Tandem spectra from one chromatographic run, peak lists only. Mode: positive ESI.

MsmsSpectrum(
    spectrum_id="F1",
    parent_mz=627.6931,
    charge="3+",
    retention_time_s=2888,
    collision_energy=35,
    peaks=[(231.2035, 16), (441.3292, 33), (551.1110, 85), (570.2792, 20), (576.3667, 19), (579.4590, 15), (588.8438, 999), (721.0219, 187), (730.6466, 18), (769.5903, 22), (817.3312, 15), (826.1992, 919), (827.5302, 20), (882.7265, 955)]
)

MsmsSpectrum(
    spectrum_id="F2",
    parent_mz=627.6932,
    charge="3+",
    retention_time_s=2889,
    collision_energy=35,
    peaks=[(231.0783, 34), (441.3979, 37), (513.5862, 17), (550.9363, 112), (579.1425, 16), (588.6849, 762), (589.6126, 39), (721.0342, 160), (769.5486, 17), (795.5814, 16), (817.5284, 18), (826.0323, 886), (882.6098, 999), (1230.9196, 23)]
)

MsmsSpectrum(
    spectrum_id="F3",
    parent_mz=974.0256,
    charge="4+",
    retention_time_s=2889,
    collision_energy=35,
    peaks=[(1198.3859, 321), (1848.4725, 679), (1864.2083, 232), (1923.2467, 622), (1928.0250, 242), (1937.5110, 257), (1951.1301, 336), (1961.5071, 650), (1962.1261, 999), (1967.2872, 465), (1970.6757, 292), (1980.0284, 234), (1992.6410, 388), (1997.7244, 452)]
)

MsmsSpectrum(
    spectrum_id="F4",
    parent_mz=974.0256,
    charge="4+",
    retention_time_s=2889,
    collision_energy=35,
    peaks=[(794.7144, 238), (840.6125, 193), (886.9589, 162), (891.4551, 53), (919.6935, 196), (926.0956, 114), (936.9244, 38), (941.5298, 105), (1018.8794, 999), (1188.3813, 78), (1191.5299, 45), (1225.9243, 67), (1512.8331, 42), (1962.2037, 173)]
)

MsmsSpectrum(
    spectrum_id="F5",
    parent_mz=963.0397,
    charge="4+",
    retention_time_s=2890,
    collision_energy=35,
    peaks=[(900.3376, 284), (905.5460, 206), (919.3749, 355), (933.9144, 721), (984.8334, 166), (1036.9260, 451), (1094.6858, 148), (1137.2396, 739), (1151.7620, 161), (1195.4153, 184), (1207.2716, 999), (1349.8109, 113), (1378.4974, 230), (1975.0306, 110)]
)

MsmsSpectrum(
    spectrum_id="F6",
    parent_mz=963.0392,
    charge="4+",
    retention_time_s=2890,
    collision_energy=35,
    peaks=[(900.3105, 262), (919.3071, 364), (933.9321, 892), (984.8209, 202), (1036.8624, 644), (1137.3153, 689), (1207.2698, 946), (1925.2566, 165), (1929.6940, 345), (1969.9991, 205), (1975.4152, 266), (1984.9832, 999), (1992.1257, 201), (1995.6047, 469)]
)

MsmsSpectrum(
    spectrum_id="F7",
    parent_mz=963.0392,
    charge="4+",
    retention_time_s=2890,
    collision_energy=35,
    peaks=[(900.6157, 319), (905.7811, 176), (919.4807, 398), (934.0458, 816), (984.9141, 162), (1037.0359, 442), (1094.7589, 97), (1137.4370, 648), (1151.8311, 143), (1195.4026, 167), (1207.4243, 999), (1293.4122, 91), (1350.0115, 95), (1378.4825, 157)]
)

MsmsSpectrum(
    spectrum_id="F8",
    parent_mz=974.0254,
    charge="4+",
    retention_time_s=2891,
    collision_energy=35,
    peaks=[(1824.8466, 78), (1852.0447, 75), (1875.1241, 91), (1877.3821, 62), (1923.2372, 82), (1961.0946, 92), (1976.0969, 167), (1980.2775, 80), (1983.3058, 59), (1985.4852, 784), (1990.4545, 210), (1991.3284, 66), (1993.7606, 159), (1996.6912, 999)]
)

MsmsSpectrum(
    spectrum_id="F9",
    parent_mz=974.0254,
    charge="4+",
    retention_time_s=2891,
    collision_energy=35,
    peaks=[(794.7089, 240), (840.5590, 165), (841.5787, 40), (886.9349, 133), (891.5283, 49), (919.7222, 225), (926.0045, 72), (936.8626, 59), (941.5782, 97), (1018.8469, 999), (1188.3779, 151), (1924.0717, 58), (1951.2673, 67), (1977.5770, 73)]
)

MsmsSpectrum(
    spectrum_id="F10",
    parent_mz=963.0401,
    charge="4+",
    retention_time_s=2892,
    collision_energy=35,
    peaks=[(898.6547, 142), (900.4582, 378), (905.6594, 159), (919.3702, 504), (934.0123, 871), (1036.8439, 391), (1094.7622, 139), (1137.1880, 659), (1151.7555, 205), (1195.5010, 188), (1207.3179, 999), (1293.3126, 145), (1349.9464, 203), (1378.9757, 176)]
)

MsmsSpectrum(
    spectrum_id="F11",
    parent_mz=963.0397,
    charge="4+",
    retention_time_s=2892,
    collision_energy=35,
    peaks=[(900.4490, 431), (919.3939, 514), (934.0544, 787), (984.8657, 371), (1036.8926, 891), (1137.3234, 607), (1151.9326, 341), (1207.2253, 999), (1885.8160, 423), (1953.0792, 320), (1963.6613, 339), (1969.8419, 502), (1979.2255, 841), (1994.1454, 294)]
)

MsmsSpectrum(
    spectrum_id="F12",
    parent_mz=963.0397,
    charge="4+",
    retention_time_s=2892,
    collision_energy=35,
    peaks=[(900.4622, 312), (905.8577, 200), (919.4703, 459), (934.0714, 813), (985.0052, 232), (1036.9523, 461), (1094.7240, 142), (1137.3762, 700), (1151.7526, 147), (1195.3860, 200), (1207.3724, 999), (1293.4288, 123), (1378.5193, 167), (1989.7830, 159)]
)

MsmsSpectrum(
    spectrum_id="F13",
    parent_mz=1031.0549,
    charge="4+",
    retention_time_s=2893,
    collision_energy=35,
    peaks=[(840.6249, 128), (870.6755, 191), (943.7297, 126), (998.4717, 104), (1094.8040, 999), (1937.2214, 151), (1942.7322, 176), (1945.3578, 234), (1949.6639, 120), (1950.8798, 96), (1982.6985, 208), (1984.3602, 340), (1986.4156, 157), (1994.2728, 87)]
)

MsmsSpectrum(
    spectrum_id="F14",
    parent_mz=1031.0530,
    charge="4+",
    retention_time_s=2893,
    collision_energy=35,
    peaks=[(840.5145, 126), (870.7585, 254), (943.8990, 112), (976.6823, 87), (1002.2769, 67), (1094.9213, 999), (1264.4017, 56), (1302.0826, 43), (1940.0686, 48), (1947.9021, 61), (1969.8448, 117), (1970.7479, 44), (1994.8129, 43), (1999.3621, 66)]
)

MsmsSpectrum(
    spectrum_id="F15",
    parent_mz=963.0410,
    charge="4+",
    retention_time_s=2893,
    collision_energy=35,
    peaks=[(898.6883, 135), (900.3046, 364), (905.7109, 205), (919.4274, 382), (933.9921, 902), (984.5914, 129), (1036.8683, 760), (1137.2250, 824), (1151.8135, 188), (1195.2302, 190), (1207.2573, 999), (1349.9546, 163), (1975.2034, 218), (1998.0897, 297)]
)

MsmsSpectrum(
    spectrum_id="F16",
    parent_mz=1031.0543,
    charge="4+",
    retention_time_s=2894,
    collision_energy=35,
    peaks=[(870.7662, 340), (943.6865, 193), (1094.6235, 999), (1264.2898, 247), (1863.6375, 162), (1901.9137, 162), (1911.3206, 375), (1917.3649, 163), (1922.7052, 294), (1988.3251, 253), (1990.7850, 246), (1992.5256, 233), (1997.8868, 388), (1998.8976, 358)]
)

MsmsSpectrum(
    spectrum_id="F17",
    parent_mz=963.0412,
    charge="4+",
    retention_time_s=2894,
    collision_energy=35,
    peaks=[(900.2399, 335), (1137.2767, 347), (1207.2136, 537), (1921.9076, 210), (1937.1130, 201), (1958.8549, 384), (1962.0134, 190), (1963.9198, 185), (1975.6765, 259), (1976.9222, 165), (1980.4449, 249), (1981.3883, 308), (1987.3264, 999), (1994.0314, 690)]
)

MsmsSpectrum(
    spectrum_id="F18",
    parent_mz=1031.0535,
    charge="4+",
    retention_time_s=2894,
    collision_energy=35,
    peaks=[(840.5492, 189), (870.7679, 215), (943.9469, 118), (948.4154, 46), (976.7463, 180), (987.5490, 56), (998.5833, 77), (1002.3711, 51), (1046.1770, 67), (1094.9108, 999), (1264.4182, 104), (1905.2166, 98), (1992.9047, 83), (1997.5265, 49)]
)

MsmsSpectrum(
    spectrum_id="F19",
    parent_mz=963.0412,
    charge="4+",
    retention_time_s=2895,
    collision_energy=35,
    peaks=[(900.3798, 343), (905.7173, 175), (919.5384, 354), (934.0304, 728), (984.9070, 136), (1036.9546, 585), (1094.8176, 106), (1137.3625, 614), (1151.7883, 135), (1195.4100, 151), (1207.4016, 999), (1293.5164, 91), (1986.9213, 117), (1992.3336, 193)]
)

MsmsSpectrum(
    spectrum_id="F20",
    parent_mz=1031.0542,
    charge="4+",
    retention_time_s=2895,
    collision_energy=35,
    peaks=[(1094.6248, 457), (1828.8982, 403), (1928.1840, 397), (1953.0579, 693), (1958.3307, 232), (1960.1215, 797), (1978.6346, 221), (1980.4781, 633), (1981.2542, 437), (1982.3339, 550), (1985.9755, 999), (1988.1439, 325), (1992.0558, 623), (1995.8790, 989)]
)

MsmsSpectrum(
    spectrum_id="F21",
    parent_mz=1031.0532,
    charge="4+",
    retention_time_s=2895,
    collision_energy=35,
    peaks=[(840.5344, 135), (870.8210, 237), (948.5380, 65), (976.7302, 199), (993.9855, 63), (998.6475, 122), (1002.3845, 100), (1094.9408, 999), (1939.9714, 78), (1948.2203, 101), (1950.8372, 89), (1993.8944, 88), (1995.7660, 106), (1998.2483, 135)]
)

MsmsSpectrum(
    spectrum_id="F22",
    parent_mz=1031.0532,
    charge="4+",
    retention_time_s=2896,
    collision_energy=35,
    peaks=[(1094.7198, 581), (1231.2117, 103), (1862.3256, 155), (1880.0380, 113), (1918.8011, 983), (1960.0079, 112), (1960.9730, 167), (1965.7223, 182), (1979.6619, 97), (1980.4597, 181), (1989.2865, 138), (1991.5668, 237), (1997.1249, 999), (1998.7167, 545)]
)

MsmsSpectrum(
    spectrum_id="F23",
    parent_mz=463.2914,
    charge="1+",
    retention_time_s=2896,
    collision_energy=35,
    peaks=[(192.1376, 17), (218.9803, 218), (219.9698, 94), (245.1689, 413), (246.2378, 162), (287.0571, 158), (288.1528, 133), (332.1021, 999), (333.1574, 797), (417.1110, 28), (418.0947, 36), (445.2652, 277), (446.2029, 286)]
)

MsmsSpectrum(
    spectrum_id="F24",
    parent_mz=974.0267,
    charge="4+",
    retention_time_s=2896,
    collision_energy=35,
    peaks=[(1911.0853, 532), (1918.6893, 377), (1930.9850, 519), (1946.5345, 276), (1950.1580, 591), (1952.2972, 305), (1954.6371, 343), (1956.2223, 239), (1962.0819, 264), (1962.7562, 281), (1990.0569, 470), (1993.2450, 305), (1995.9872, 835), (1997.8470, 999)]
)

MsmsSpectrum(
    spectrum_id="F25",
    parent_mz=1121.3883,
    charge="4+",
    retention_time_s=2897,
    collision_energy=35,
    peaks=[(1247.9131, 195), (1348.3400, 129), (1926.8997, 188), (1960.2777, 224), (1965.4886, 182), (1967.4899, 143), (1983.5350, 300), (1985.1090, 202), (1988.3479, 999), (1990.1425, 151), (1993.2126, 337), (1994.1292, 148), (1994.9042, 176), (1998.8217, 168)]
)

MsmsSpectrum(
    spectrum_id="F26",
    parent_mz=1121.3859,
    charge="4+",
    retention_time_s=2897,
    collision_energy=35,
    peaks=[(898.6724, 180), (1008.3701, 258), (1064.0409, 239), (1092.3556, 373), (1195.9467, 649), (1248.0029, 931), (1267.0312, 238), (1348.3916, 758), (1418.4519, 228), (1512.1025, 235), (1610.3192, 215), (1966.9553, 999), (1982.5780, 208), (1997.9729, 300)]
)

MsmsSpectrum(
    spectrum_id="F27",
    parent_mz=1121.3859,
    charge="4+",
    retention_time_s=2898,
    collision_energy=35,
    peaks=[(1867.7078, 582), (1890.7913, 379), (1931.6951, 370), (1936.2736, 249), (1944.2556, 551), (1951.1469, 432), (1954.5792, 650), (1963.8846, 905), (1975.1747, 182), (1984.3407, 777), (1992.4504, 999), (1995.4216, 488), (1997.8922, 756), (1998.8715, 355)]
)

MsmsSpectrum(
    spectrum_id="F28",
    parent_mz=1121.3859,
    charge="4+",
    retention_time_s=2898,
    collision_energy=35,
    peaks=[(1008.5205, 409), (1064.1658, 296), (1073.9890, 230), (1092.4949, 460), (1105.8455, 157), (1151.7410, 174), (1196.0728, 703), (1248.3418, 999), (1267.2119, 171), (1348.6633, 842), (1418.7754, 274), (1512.5936, 192), (1958.1892, 162), (1988.6829, 252)]
)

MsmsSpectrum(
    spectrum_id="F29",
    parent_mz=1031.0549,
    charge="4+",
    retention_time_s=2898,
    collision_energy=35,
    peaks=[(1902.2003, 458), (1903.7161, 295), (1908.8094, 302), (1927.2587, 346), (1936.4089, 442), (1967.9529, 727), (1972.3424, 563), (1976.9498, 613), (1978.2860, 351), (1986.6770, 999), (1991.0116, 330), (1995.9568, 377), (1997.3651, 432), (1999.8546, 846)]
)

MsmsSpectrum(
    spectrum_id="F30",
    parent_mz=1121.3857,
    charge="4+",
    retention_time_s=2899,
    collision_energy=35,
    peaks=[(1008.4404, 84), (1063.9197, 101), (1195.7046, 110), (1247.9578, 210), (1348.2129, 195), (1926.5861, 92), (1928.6677, 107), (1970.3275, 140), (1978.8083, 136), (1982.6825, 116), (1991.7654, 999), (1992.4573, 362), (1994.4532, 122), (1995.3717, 184)]
)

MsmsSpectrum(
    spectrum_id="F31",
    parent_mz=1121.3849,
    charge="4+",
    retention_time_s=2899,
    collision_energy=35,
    peaks=[(898.7167, 166), (1008.4166, 286), (1064.0765, 296), (1073.6901, 176), (1092.2939, 392), (1151.7925, 163), (1195.8999, 548), (1248.0052, 999), (1267.0760, 129), (1348.4301, 905), (1418.4993, 291), (1512.1309, 258), (1610.1029, 130), (1955.4022, 132)]
)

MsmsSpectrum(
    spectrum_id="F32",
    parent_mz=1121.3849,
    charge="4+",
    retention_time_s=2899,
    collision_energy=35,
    peaks=[(1863.7870, 80), (1911.8204, 81), (1920.2571, 69), (1923.8778, 96), (1926.1168, 76), (1936.4617, 163), (1950.0114, 78), (1983.1266, 82), (1985.1259, 567), (1988.1354, 599), (1989.0382, 999), (1990.6161, 165), (1996.4817, 103), (1999.3510, 956)]
)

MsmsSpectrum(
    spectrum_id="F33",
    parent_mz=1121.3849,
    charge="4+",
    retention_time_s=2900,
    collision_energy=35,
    peaks=[(1008.6241, 308), (1064.1292, 306), (1073.9343, 213), (1092.4044, 283), (1151.7487, 224), (1196.1073, 516), (1248.2051, 999), (1267.1483, 159), (1348.6550, 728), (1418.5214, 254), (1512.1987, 327), (1610.2397, 147), (1964.6925, 195), (1991.9957, 415)]
)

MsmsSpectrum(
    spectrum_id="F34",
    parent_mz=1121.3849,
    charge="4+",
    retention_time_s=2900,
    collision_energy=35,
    peaks=[(898.7256, 123), (1008.6692, 337), (1064.2654, 249), (1074.0049, 211), (1092.5713, 369), (1094.7383, 130), (1151.7687, 151), (1196.3655, 481), (1248.3707, 999), (1267.4390, 180), (1348.7845, 759), (1418.7662, 312), (1512.5764, 218), (1610.4318, 120)]
)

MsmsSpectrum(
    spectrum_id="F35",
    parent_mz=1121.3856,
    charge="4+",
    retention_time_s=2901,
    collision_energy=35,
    peaks=[(1064.0430, 322), (1195.4635, 324), (1247.8784, 928), (1348.3738, 999), (1418.4069, 356), (1939.2512, 395), (1941.1383, 324), (1945.3479, 685), (1970.2742, 393), (1976.8964, 876), (1982.0012, 704), (1984.7756, 691), (1993.8219, 375), (1997.1034, 381)]
)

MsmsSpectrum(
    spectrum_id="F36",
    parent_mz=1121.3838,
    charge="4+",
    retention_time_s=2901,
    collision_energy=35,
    peaks=[(742.4082, 122), (1008.4658, 615), (1063.9409, 337), (1073.8362, 202), (1092.3179, 471), (1094.6851, 134), (1151.7574, 224), (1195.8751, 698), (1248.0466, 999), (1348.4281, 981), (1418.4410, 295), (1512.4275, 202), (1979.1588, 242), (1997.9926, 243)]
)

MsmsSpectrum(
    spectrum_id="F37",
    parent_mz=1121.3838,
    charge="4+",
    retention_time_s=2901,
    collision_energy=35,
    peaks=[(1832.2932, 81), (1841.8235, 169), (1895.9860, 93), (1943.3010, 130), (1946.7140, 82), (1950.7494, 100), (1973.0461, 189), (1976.1672, 164), (1980.4279, 82), (1984.2146, 191), (1987.2567, 999), (1990.5126, 79), (1992.7499, 70), (1999.7677, 135)]
)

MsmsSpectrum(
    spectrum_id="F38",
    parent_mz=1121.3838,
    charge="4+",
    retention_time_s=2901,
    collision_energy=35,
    peaks=[(898.6654, 176), (1008.6013, 612), (1064.1486, 400), (1092.4750, 400), (1151.7759, 281), (1195.9563, 688), (1248.1499, 999), (1267.0925, 230), (1348.7144, 907), (1418.6255, 398), (1512.1932, 246), (1610.2085, 180), (1979.1736, 190), (1993.3005, 246)]
)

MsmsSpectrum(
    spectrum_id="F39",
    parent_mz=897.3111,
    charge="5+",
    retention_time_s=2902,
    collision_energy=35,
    peaks=[(1064.0269, 197), (1926.5602, 618), (1928.4677, 343), (1941.2494, 885), (1944.2281, 192), (1955.6686, 208), (1959.3944, 206), (1965.3356, 999), (1967.0924, 287), (1970.4724, 223), (1976.5872, 195), (1989.6121, 238), (1990.4415, 279), (1994.8976, 304)]
)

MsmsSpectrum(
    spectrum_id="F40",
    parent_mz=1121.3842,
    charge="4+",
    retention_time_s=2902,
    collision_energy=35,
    peaks=[(1008.7101, 480), (1064.2489, 295), (1074.1780, 203), (1092.5811, 256), (1094.7358, 126), (1151.7583, 178), (1196.1205, 519), (1196.7360, 178), (1248.3162, 999), (1267.1398, 139), (1348.6929, 796), (1418.9066, 279), (1512.1100, 158), (1512.8636, 129)]
)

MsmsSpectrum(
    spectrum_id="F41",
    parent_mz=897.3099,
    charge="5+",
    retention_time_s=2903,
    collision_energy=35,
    peaks=[(874.1050, 353), (881.6625, 153), (1092.2954, 190), (1111.8403, 136), (1843.4500, 302), (1936.8381, 510), (1944.7708, 144), (1947.6676, 133), (1972.9459, 587), (1979.5476, 218), (1983.1956, 178), (1984.7426, 397), (1995.5927, 999), (1998.8182, 153)]
)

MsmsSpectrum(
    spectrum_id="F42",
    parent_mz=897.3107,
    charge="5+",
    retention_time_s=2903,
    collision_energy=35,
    peaks=[(830.7047, 111), (868.4360, 226), (874.1187, 999), (922.8364, 93), (941.2468, 83), (965.3990, 154), (1008.5574, 224), (1011.5219, 106), (1064.0725, 510), (1092.3562, 130), (1111.5697, 125), (1130.4896, 107), (1247.9357, 91), (1976.5828, 101)]
)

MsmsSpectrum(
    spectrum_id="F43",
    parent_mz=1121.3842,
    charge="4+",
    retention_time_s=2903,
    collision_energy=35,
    peaks=[(989.9471, 80), (1898.8264, 75), (1935.1561, 68), (1937.6827, 97), (1939.3479, 94), (1946.4089, 297), (1953.6722, 252), (1971.5980, 381), (1981.8219, 186), (1983.9259, 999), (1987.2566, 82), (1989.0394, 136), (1996.8326, 79), (1998.7335, 204)]
)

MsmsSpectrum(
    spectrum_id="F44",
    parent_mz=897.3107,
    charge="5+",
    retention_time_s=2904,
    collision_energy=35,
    peaks=[(874.0699, 399), (1772.2682, 517), (1817.8572, 576), (1909.0607, 946), (1920.9452, 999), (1964.8209, 503), (1977.2771, 368), (1977.9728, 413), (1981.8915, 564), (1983.3557, 427), (1985.4388, 525), (1991.6405, 449), (1993.9713, 702), (1998.6227, 502)]
)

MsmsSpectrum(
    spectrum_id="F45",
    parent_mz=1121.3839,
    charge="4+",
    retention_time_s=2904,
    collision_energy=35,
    peaks=[(898.7152, 118), (1008.3563, 110), (1008.9891, 215), (1064.2621, 258), (1074.1589, 204), (1092.6119, 302), (1151.7841, 166), (1196.2014, 584), (1248.3281, 999), (1267.3079, 131), (1348.7419, 775), (1418.8777, 215), (1512.7740, 241), (1610.6823, 106)]
)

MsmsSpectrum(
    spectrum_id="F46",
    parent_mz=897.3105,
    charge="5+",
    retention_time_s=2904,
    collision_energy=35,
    peaks=[(868.3788, 451), (874.0706, 999), (882.8076, 124), (922.7288, 117), (1008.5186, 370), (1064.0212, 319), (1092.4548, 267), (1111.6494, 135), (1130.5735, 192), (1247.9934, 136), (1974.5118, 387), (1981.3419, 276), (1995.2245, 172), (1998.3917, 267)]
)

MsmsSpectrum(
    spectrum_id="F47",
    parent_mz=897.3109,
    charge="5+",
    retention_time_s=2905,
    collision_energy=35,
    peaks=[(830.8645, 291), (874.2175, 156), (881.6682, 164), (1064.2776, 264), (1911.0016, 257), (1924.5448, 160), (1934.6068, 165), (1936.4188, 265), (1977.2361, 211), (1983.7743, 999), (1987.0834, 208), (1992.1053, 226), (1992.9456, 575), (1997.6135, 166)]
)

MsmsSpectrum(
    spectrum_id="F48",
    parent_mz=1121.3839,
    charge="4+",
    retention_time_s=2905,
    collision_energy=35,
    peaks=[(841.4945, 251), (842.6123, 222), (990.0444, 336), (1851.1151, 280), (1927.7244, 745), (1934.8259, 351), (1936.4076, 278), (1949.2004, 454), (1954.2673, 999), (1965.5094, 447), (1966.1779, 296), (1978.1300, 298), (1993.9738, 486), (1999.2948, 316)]
)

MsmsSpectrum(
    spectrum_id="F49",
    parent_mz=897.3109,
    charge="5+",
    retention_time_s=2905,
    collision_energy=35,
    peaks=[(1912.8480, 999), (1940.8585, 281), (1945.1617, 171), (1957.9661, 396), (1961.2859, 140), (1967.8992, 119), (1980.6317, 269), (1982.6378, 406), (1988.7649, 136), (1990.5017, 305), (1993.7467, 676), (1996.4431, 128), (1997.1947, 247), (1999.0392, 160)]
)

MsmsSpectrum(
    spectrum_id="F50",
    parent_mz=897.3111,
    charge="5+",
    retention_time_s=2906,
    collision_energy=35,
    peaks=[(831.1096, 143), (868.3348, 507), (874.0710, 999), (965.4286, 174), (1008.4490, 301), (1011.6332, 215), (1064.1284, 668), (1111.7584, 237), (1130.7061, 230), (1914.8655, 506), (1929.4630, 283), (1958.5773, 235), (1961.8514, 465), (1994.7084, 420)]
)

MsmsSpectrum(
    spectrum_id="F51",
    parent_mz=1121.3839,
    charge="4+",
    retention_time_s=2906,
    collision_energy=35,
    peaks=[(1840.4398, 439), (1905.5446, 333), (1928.0720, 265), (1954.4706, 381), (1962.9259, 348), (1966.7288, 278), (1972.1312, 638), (1977.1954, 999), (1980.0354, 279), (1988.0969, 307), (1992.0475, 429), (1996.8658, 579), (1997.9047, 313), (1999.3231, 943)]
)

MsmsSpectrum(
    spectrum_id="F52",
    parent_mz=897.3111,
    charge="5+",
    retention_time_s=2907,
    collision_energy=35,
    peaks=[(874.0270, 365), (1896.1891, 298), (1902.7496, 739), (1939.4999, 420), (1942.2767, 337), (1966.0031, 372), (1969.9987, 362), (1972.5261, 478), (1980.1771, 226), (1985.1829, 270), (1986.2892, 624), (1990.0286, 999), (1997.9647, 220), (1999.6337, 206)]
)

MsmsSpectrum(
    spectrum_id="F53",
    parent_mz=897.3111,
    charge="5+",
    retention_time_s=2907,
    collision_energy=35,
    peaks=[(868.4339, 292), (874.1581, 999), (922.7625, 125), (941.1393, 90), (965.5214, 98), (1008.5552, 242), (1011.6074, 123), (1064.1790, 469), (1092.4906, 116), (1111.6840, 162), (1130.5118, 194), (1977.2693, 136), (1978.2209, 170), (1998.9259, 269)]
)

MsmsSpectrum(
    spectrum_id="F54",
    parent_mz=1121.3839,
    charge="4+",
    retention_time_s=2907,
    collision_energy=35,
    peaks=[(1008.8792, 422), (1064.5239, 406), (1073.9552, 141), (1092.8003, 407), (1106.0459, 117), (1151.7704, 144), (1152.8430, 121), (1196.4126, 609), (1248.0360, 131), (1248.7448, 973), (1348.9473, 999), (1419.0021, 287), (1512.8286, 144), (1981.3386, 313)]
)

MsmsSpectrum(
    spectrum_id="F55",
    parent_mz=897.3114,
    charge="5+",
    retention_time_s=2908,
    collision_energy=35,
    peaks=[(830.7857, 176), (868.4359, 366), (874.1442, 999), (922.7217, 95), (965.3779, 148), (1008.4078, 214), (1011.4776, 158), (1064.1338, 491), (1073.8193, 81), (1092.3470, 172), (1111.6853, 145), (1130.7200, 215), (1248.1816, 188), (1970.9054, 93)]
)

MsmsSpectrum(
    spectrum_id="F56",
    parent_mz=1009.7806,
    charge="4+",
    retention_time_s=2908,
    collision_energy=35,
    peaks=[(1853.6633, 113), (1920.8274, 114), (1949.6243, 155), (1958.9944, 126), (1964.3674, 280), (1974.8776, 172), (1977.6415, 116), (1983.7714, 999), (1984.8575, 166), (1988.9071, 141), (1992.2860, 627), (1994.4337, 132), (1995.1946, 258), (1997.9899, 110)]
)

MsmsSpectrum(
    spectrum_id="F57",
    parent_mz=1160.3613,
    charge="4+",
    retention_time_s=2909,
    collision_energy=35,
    peaks=[(1305.5303, 225), (1938.6266, 147), (1949.1256, 126), (1956.1624, 520), (1965.0355, 93), (1972.2551, 152), (1981.6555, 596), (1982.6091, 229), (1985.4821, 237), (1986.6127, 506), (1991.4060, 187), (1993.5358, 119), (1994.9396, 999), (1995.7449, 189)]
)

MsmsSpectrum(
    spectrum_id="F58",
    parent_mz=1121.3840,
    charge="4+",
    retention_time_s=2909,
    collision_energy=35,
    peaks=[(898.6155, 105), (1008.8080, 356), (1064.6318, 270), (1074.2681, 107), (1092.7505, 335), (1151.8510, 101), (1152.8174, 112), (1196.4148, 593), (1248.5278, 999), (1267.2419, 121), (1348.9502, 940), (1419.1023, 308), (1512.7640, 180), (1986.4860, 183)]
)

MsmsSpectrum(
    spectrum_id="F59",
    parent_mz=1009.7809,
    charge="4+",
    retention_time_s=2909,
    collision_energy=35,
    peaks=[(1855.4164, 232), (1931.5881, 386), (1938.5555, 384), (1948.7762, 464), (1953.1954, 366), (1963.3654, 932), (1970.5457, 771), (1975.7780, 627), (1983.6378, 696), (1988.1095, 444), (1991.3461, 438), (1994.8011, 363), (1995.5437, 999), (1998.2711, 361)]
)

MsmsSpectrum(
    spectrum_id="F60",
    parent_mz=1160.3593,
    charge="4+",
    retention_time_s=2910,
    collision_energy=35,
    peaks=[(1080.6746, 415), (1101.5754, 407), (1134.2080, 405), (1211.9659, 232), (1304.7664, 999), (1868.5208, 239), (1909.8362, 239), (1911.1115, 304), (1938.6332, 462), (1955.4960, 290), (1965.7755, 228), (1968.9246, 691), (1974.6720, 263), (1992.3177, 255)]
)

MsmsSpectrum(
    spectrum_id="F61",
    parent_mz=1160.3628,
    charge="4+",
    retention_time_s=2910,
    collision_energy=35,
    peaks=[(727.6143, 72), (1080.7251, 292), (1101.4567, 160), (1106.0814, 87), (1134.4108, 143), (1212.2939, 124), (1255.9882, 129), (1304.9764, 999), (1399.6471, 62), (1474.5316, 80), (1958.9001, 117), (1973.4376, 62), (1987.3951, 75), (1999.4784, 73)]
)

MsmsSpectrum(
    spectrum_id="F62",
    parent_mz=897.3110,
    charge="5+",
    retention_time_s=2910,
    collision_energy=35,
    peaks=[(830.8492, 160), (868.6906, 366), (874.3741, 999), (881.6310, 188), (1064.1992, 277), (1092.6824, 254), (1130.8076, 222), (1949.2913, 288), (1966.8202, 679), (1971.6282, 569), (1979.6661, 290), (1991.6078, 193), (1992.5406, 422), (1996.1810, 604)]
)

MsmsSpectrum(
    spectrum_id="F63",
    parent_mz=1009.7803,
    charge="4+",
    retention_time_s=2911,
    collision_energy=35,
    peaks=[(1863.6331, 448), (1906.6447, 276), (1917.0309, 999), (1940.8329, 982), (1945.4030, 323), (1948.6653, 451), (1956.7467, 363), (1970.4354, 270), (1973.3756, 986), (1975.4069, 326), (1980.4347, 409), (1991.0448, 673), (1995.6971, 346), (1996.4452, 387)]
)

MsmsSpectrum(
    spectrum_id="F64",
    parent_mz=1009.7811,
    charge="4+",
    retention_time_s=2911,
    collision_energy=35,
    peaks=[(909.1011, 172), (972.8301, 449), (977.2784, 216), (1084.1805, 337), (1133.2969, 999), (1876.5496, 109), (1919.6564, 83), (1930.4060, 130), (1965.7528, 310), (1970.2797, 87), (1972.9076, 170), (1980.8126, 110), (1990.7531, 103), (1994.8293, 298)]
)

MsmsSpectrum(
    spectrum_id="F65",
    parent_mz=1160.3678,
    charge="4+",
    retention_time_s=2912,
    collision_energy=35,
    peaks=[(727.4689, 130), (1080.9072, 226), (1101.4290, 190), (1106.0137, 85), (1134.3289, 159), (1212.2449, 86), (1255.9468, 187), (1304.9971, 999), (1305.9832, 75), (1337.3622, 48), (1474.5833, 107), (1930.6951, 79), (1947.3917, 91), (1989.2418, 48)]
)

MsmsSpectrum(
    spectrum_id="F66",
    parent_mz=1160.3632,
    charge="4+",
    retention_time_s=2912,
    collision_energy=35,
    peaks=[(1142.5815, 263), (1304.9934, 210), (1869.3922, 230), (1878.8131, 999), (1910.5924, 374), (1934.7943, 262), (1946.0226, 443), (1965.7137, 651), (1967.3152, 223), (1980.5182, 325), (1984.6522, 243), (1986.1107, 810), (1990.5813, 227), (1995.0354, 282)]
)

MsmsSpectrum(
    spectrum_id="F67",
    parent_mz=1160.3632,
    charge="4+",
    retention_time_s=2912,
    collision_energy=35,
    peaks=[(727.5558, 113), (1081.0040, 307), (1101.6633, 155), (1106.3138, 69), (1134.4735, 176), (1212.3302, 72), (1256.0811, 204), (1305.1531, 999), (1399.7604, 42), (1474.5331, 43), (1965.2482, 145), (1988.2015, 70), (1995.0890, 56), (1998.6766, 58)]
)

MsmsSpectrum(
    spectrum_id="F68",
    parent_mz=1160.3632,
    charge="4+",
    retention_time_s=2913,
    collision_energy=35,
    peaks=[(1229.1387, 280), (1935.7611, 232), (1941.9640, 263), (1950.5067, 999), (1955.0813, 335), (1956.6497, 280), (1960.7941, 436), (1963.4913, 469), (1965.6072, 615), (1985.7097, 656), (1989.0399, 368), (1990.1648, 228), (1995.8220, 480), (1998.2878, 858)]
)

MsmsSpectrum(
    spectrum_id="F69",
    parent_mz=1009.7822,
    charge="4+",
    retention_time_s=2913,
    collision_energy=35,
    peaks=[(1899.6506, 126), (1911.6017, 154), (1934.5602, 195), (1936.5602, 129), (1947.4084, 91), (1949.5945, 158), (1953.2108, 90), (1961.2917, 567), (1981.6296, 79), (1985.4241, 999), (1987.4569, 428), (1994.6923, 100), (1997.4972, 382), (1999.4207, 79)]
)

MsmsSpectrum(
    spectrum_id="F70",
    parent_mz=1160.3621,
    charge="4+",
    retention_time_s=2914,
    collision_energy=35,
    peaks=[(1848.5829, 50), (1910.3932, 49), (1924.9701, 162), (1950.7362, 130), (1952.9709, 63), (1966.1908, 60), (1976.2748, 999), (1983.1385, 119), (1986.0775, 71), (1987.1708, 136), (1992.8597, 143), (1994.8586, 63), (1998.8488, 56), (1999.7601, 147)]
)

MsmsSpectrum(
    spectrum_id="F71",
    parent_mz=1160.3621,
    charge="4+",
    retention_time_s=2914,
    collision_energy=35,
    peaks=[(1900.4310, 666), (1928.6576, 339), (1934.0795, 376), (1945.4866, 408), (1948.0588, 624), (1953.7950, 655), (1963.1085, 569), (1968.0009, 399), (1969.7911, 620), (1973.3615, 439), (1975.9694, 999), (1985.1552, 470), (1989.8368, 469), (1992.6267, 411)]
)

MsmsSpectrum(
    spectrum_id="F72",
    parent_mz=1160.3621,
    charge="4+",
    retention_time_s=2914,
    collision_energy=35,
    peaks=[(727.4456, 97), (1080.9960, 264), (1101.7355, 151), (1106.2511, 60), (1134.4431, 135), (1212.4415, 62), (1256.2419, 158), (1305.1730, 999), (1399.7428, 37), (1474.6305, 73), (1852.5773, 29), (1980.0345, 50), (1998.2279, 92), (1999.4415, 102)]
)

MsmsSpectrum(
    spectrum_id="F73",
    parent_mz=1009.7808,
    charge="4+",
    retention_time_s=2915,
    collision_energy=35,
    peaks=[(1849.3040, 83), (1868.4713, 54), (1907.7509, 61), (1922.5079, 94), (1928.7108, 72), (1940.0570, 81), (1956.0121, 95), (1959.0803, 163), (1961.7219, 54), (1968.1218, 120), (1983.8207, 64), (1990.8199, 47), (1996.7267, 999), (1998.2484, 299)]
)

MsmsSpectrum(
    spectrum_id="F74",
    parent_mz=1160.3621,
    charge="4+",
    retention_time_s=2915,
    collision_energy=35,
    peaks=[(727.5142, 82), (728.6930, 35), (1077.3171, 29), (1081.2242, 299), (1101.8174, 183), (1106.2512, 56), (1134.5884, 187), (1212.4458, 79), (1256.3591, 198), (1305.3319, 999), (1337.6403, 31), (1399.7499, 30), (1412.7841, 37), (1964.0497, 37)]
)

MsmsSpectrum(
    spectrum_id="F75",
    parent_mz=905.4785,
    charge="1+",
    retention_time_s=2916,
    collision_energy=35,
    peaks=[(326.1483, 17), (471.3109, 17), (491.3818, 151), (570.3786, 62), (641.3463, 27), (735.4116, 999), (740.4683, 291), (887.5730, 23)]
)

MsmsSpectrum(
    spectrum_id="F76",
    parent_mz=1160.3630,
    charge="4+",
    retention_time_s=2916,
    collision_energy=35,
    peaks=[(1863.5807, 61), (1908.5436, 59), (1940.7390, 291), (1944.8678, 112), (1949.4001, 58), (1962.0326, 999), (1973.0348, 95), (1983.4613, 100), (1984.8489, 396), (1986.1036, 67), (1988.7264, 165), (1992.0852, 207), (1994.6292, 97), (1996.9525, 69)]
)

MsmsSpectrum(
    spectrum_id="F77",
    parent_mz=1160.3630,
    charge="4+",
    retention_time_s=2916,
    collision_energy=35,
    peaks=[(727.4709, 108), (1080.6099, 64), (1081.3326, 219), (1101.6456, 199), (1106.0963, 53), (1134.4670, 183), (1212.4036, 97), (1256.1429, 230), (1305.1067, 999), (1399.7374, 49), (1412.5483, 40), (1474.5092, 55), (1970.2316, 91), (1995.7660, 35)]
)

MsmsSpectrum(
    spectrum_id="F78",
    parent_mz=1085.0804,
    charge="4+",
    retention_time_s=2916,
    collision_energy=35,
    peaks=[(1815.0939, 414), (1871.5818, 999), (1876.3422, 194), (1934.6449, 366), (1935.4979, 229), (1947.1215, 491), (1948.3671, 306), (1974.2800, 258), (1980.2963, 972), (1989.9230, 235), (1991.8085, 257), (1992.6168, 483), (1994.7401, 224), (1999.6385, 448)]
)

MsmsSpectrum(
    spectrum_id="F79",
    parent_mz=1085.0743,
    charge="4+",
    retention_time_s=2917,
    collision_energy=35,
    peaks=[(942.8247, 220), (1030.9199, 222), (1117.9060, 285), (1166.8236, 774), (1918.8224, 142), (1934.0973, 144), (1936.0950, 143), (1946.3396, 427), (1949.2367, 157), (1978.3922, 999), (1985.0587, 314), (1987.4128, 240), (1992.2767, 369), (1999.1171, 179)]
)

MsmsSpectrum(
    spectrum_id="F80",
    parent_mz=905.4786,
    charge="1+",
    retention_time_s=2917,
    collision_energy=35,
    peaks=[(326.2484, 16), (471.4122, 12), (491.2690, 139), (496.1965, 13), (570.3047, 59), (641.4695, 20), (712.4180, 11), (735.4036, 999), (740.4330, 274), (887.5101, 25)]
)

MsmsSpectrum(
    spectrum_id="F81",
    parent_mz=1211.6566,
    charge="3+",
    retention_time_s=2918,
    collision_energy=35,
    peaks=[(1877.7034, 212), (1905.7115, 225), (1935.5160, 215), (1936.5275, 302), (1947.0128, 999), (1951.2296, 160), (1964.4242, 192), (1975.2059, 405), (1976.2170, 224), (1980.2664, 178), (1982.3204, 285), (1987.5682, 402), (1994.1630, 331), (1999.4542, 160)]
)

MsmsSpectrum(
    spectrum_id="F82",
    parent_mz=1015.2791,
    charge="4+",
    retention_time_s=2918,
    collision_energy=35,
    peaks=[(1934.7484, 407), (1938.7906, 96), (1954.9725, 244), (1956.8961, 174), (1960.9823, 111), (1969.0365, 106), (1971.2408, 219), (1981.2069, 211), (1981.8547, 167), (1987.1106, 134), (1990.2186, 106), (1997.1624, 132), (1997.9530, 326), (1998.7555, 999)]
)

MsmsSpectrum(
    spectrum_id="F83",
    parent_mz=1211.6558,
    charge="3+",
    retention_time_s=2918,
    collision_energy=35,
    peaks=[(827.4996, 446), (1080.6785, 301), (1185.4863, 244), (1197.2971, 248), (1290.1907, 463), (1290.8514, 253), (1403.7128, 999), (1469.6761, 252), (1694.9169, 901), (1881.7994, 397), (1947.8453, 375), (1972.6241, 269), (1995.8993, 315), (1999.7777, 336)]
)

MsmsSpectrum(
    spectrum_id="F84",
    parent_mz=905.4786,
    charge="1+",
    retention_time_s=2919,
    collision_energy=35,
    peaks=[(326.2014, 17), (471.3948, 15), (491.2897, 187), (492.3681, 80), (570.3433, 59), (571.4021, 52), (641.3874, 35), (712.3488, 14), (735.4305, 999), (736.4122, 834), (740.3473, 280), (741.4802, 217), (887.5399, 23), (888.4966, 26)]
)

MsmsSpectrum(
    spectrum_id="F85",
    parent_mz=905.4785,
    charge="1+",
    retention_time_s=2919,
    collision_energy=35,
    peaks=[(326.2273, 19), (471.2557, 13), (491.3553, 155), (570.3193, 64), (641.3270, 23), (712.5561, 11), (722.5225, 11), (735.3917, 999), (740.4851, 280), (887.4068, 16)]
)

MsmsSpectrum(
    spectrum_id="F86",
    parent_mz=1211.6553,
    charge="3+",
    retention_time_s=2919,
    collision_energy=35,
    peaks=[(888.2218, 159), (1075.5466, 165), (1394.5658, 156), (1858.5001, 640), (1947.6791, 171), (1950.7623, 227), (1965.8317, 521), (1979.0060, 244), (1980.6184, 198), (1986.2795, 763), (1989.4476, 410), (1993.7179, 189), (1995.0969, 147), (1997.9338, 999)]
)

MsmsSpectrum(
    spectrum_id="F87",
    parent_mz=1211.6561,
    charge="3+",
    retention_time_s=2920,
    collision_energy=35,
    peaks=[(1307.8511, 167), (1812.7067, 159), (1933.8361, 200), (1940.6278, 412), (1966.7595, 258), (1975.9742, 999), (1981.3217, 379), (1982.4407, 961), (1988.1687, 173), (1989.2111, 250), (1996.0408, 160), (1996.7052, 148), (1998.0461, 655), (1999.4275, 330)]
)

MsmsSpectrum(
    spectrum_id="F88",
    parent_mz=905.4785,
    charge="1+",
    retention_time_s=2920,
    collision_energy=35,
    peaks=[(326.2122, 21), (471.1959, 15), (491.2832, 171), (492.3107, 76), (570.3214, 76), (571.3654, 39), (641.5558, 14), (642.4550, 13), (735.4531, 999), (736.4490, 793), (740.4086, 277), (741.4462, 219), (887.5116, 18), (888.6319, 23)]
)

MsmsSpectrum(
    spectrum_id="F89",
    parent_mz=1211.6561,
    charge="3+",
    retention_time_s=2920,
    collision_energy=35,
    peaks=[(827.3900, 242), (828.4563, 89), (888.2307, 330), (1268.6819, 90), (1354.4640, 112), (1404.1078, 999), (1695.3202, 729), (1858.9901, 129), (1898.2906, 199), (1921.6560, 104), (1937.5341, 280), (1989.9738, 180), (1993.2643, 86), (1996.0028, 140)]
)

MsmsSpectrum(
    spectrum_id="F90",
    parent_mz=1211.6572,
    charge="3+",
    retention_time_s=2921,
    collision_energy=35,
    peaks=[(1447.9755, 119), (1866.1111, 398), (1945.8053, 169), (1949.4525, 194), (1951.1637, 173), (1952.6432, 116), (1960.7076, 231), (1968.7933, 198), (1977.1007, 450), (1979.4783, 140), (1992.1471, 405), (1997.2877, 297), (1998.8528, 115), (1999.7926, 999)]
)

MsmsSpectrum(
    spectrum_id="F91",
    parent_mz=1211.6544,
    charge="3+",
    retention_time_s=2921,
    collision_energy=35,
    peaks=[(827.5632, 649), (888.0684, 480), (1075.5706, 397), (1156.2982, 462), (1304.8604, 427), (1354.1324, 298), (1403.7473, 999), (1444.6537, 979), (1694.9210, 798), (1950.6376, 391), (1966.9357, 391), (1978.4884, 300), (1994.7579, 877), (1999.6570, 275)]
)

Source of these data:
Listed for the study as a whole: food metagenome, blank sample
MS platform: LTQ-FT (Thermo Fisher Scientific)
Sample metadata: food: Yogurt; organism: food metagenome
Title: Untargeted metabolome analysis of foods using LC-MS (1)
